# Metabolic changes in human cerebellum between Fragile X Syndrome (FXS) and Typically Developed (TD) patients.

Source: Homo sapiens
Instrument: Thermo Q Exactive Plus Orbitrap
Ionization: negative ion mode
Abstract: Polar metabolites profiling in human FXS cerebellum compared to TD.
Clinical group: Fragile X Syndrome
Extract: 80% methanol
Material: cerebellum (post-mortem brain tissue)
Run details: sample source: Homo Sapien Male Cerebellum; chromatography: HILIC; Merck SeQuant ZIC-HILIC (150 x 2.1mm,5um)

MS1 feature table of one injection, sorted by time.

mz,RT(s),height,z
632.048,147,2.5e4,2
610.792,147,2.4e4,-
170.996,149,8.9e4,-
293.151,149,8.7e4,1
553.190,149,4.9e4,1
574.270,149,4.2e4,1
588.286,149,4.1e4,1
604.035,149,4.0e4,2
604.286,149,4.0e4,-
258.044,149,3.5e4,-
622.048,149,3.4e4,-
139.006,149,3.3e4,-
611.294,149,3.0e4,-
602.302,149,2.8e4,-
512.752,149,2.6e4,-
131.035,150,1.8e5,-
120.056,150,1.7e5,-
157.051,150,1.4e5,-
130.040,150,1.4e5,-
186.078,150,1.3e5,-
118.040,150,1.1e5,-
159.067,150,1.1e5,-
105.045,150,1.1e5,-
133.051,150,9.9e4,-
175.062,150,8.5e4,-
162.066,150,8.5e4,-
122.035,150,8.4e4,-
189.077,150,7.2e4,-
225.089,150,6.4e4,-
187.061,150,6.0e4,-
146.071,150,5.6e4,-
173.046,150,5.4e4,-
177.077,150,5.2e4,-
184.062,150,4.4e4,-
243.100,150,3.3e4,-
161.893,150,3.2e4,-
239.105,150,3.1e4,-
108.019,150,3.1e4,-
110.975,150,3.0e4,-
230.104,150,2.7e4,-
229.084,150,2.6e4,-
255.100,150,2.4e4,-
302.151,150,2.4e4,-
512.501,150,2.3e4,-
252.100,150,2.3e4,-
611.043,152,3.5e4,2
172.991,152,2.9e4,-
155.070,152,2.4e4,-
134.006,153,4.9e4,-
84.008,156,2.0e5,-
241.119,156,3.3e4,-
122.024,156,2.5e4,-
180.033,158,4.1e4,-
170.081,158,2.3e4,-
347.038,158,3.3e4,-
143.034,159,2.6e4,-
151.039,160,5.5e4,-
165.055,160,5.4e4,-
85.998,162,4.0e4,-
220.065,163,6.3e4,-
166.061,163,4.2e4,-
199.097,165,2.4e4,-
210.078,166,4.6e4,-
146.035,166,4.5e4,-
225.089,166,4.0e4,-
150.030,166,3.7e4,-
93.008,166,3.5e4,-
212.094,166,3.3e4,-
152.046,166,3.1e4,-
133.059,166,3.0e4,-
190.073,166,3.0e4,-
110.043,166,2.7e4,-
94.029,166,2.6e4,-
223.074,166,2.5e4,-
257.116,166,2.3e4,-
130.050,166,2.2e4,-
206.046,168,4.8e4,-
107.049,168,2.9e4,-
105.045,171,2.1e5,-
123.055,171,2.0e5,-
136.051,171,1.9e5,-
163.062,171,1.9e5,-
150.066,171,1.9e5,-
159.067,171,1.8e5,-
133.051,171,1.8e5,-
118.040,171,1.8e5,-
92.024,171,1.6e5,-
122.035,171,1.5e5,-
147.067,171,1.5e5,-
124.051,171,1.5e5,-
175.062,171,1.4e5,-
162.066,171,1.3e5,-
107.024,171,1.2e5,-
198.078,171,1.1e5,-
144.056,171,1.0e5,-
172.062,171,9.7e4,-
177.077,171,9.6e4,-
137.035,171,9.6e4,-
146.071,171,9.3e4,-
110.035,171,8.1e4,-
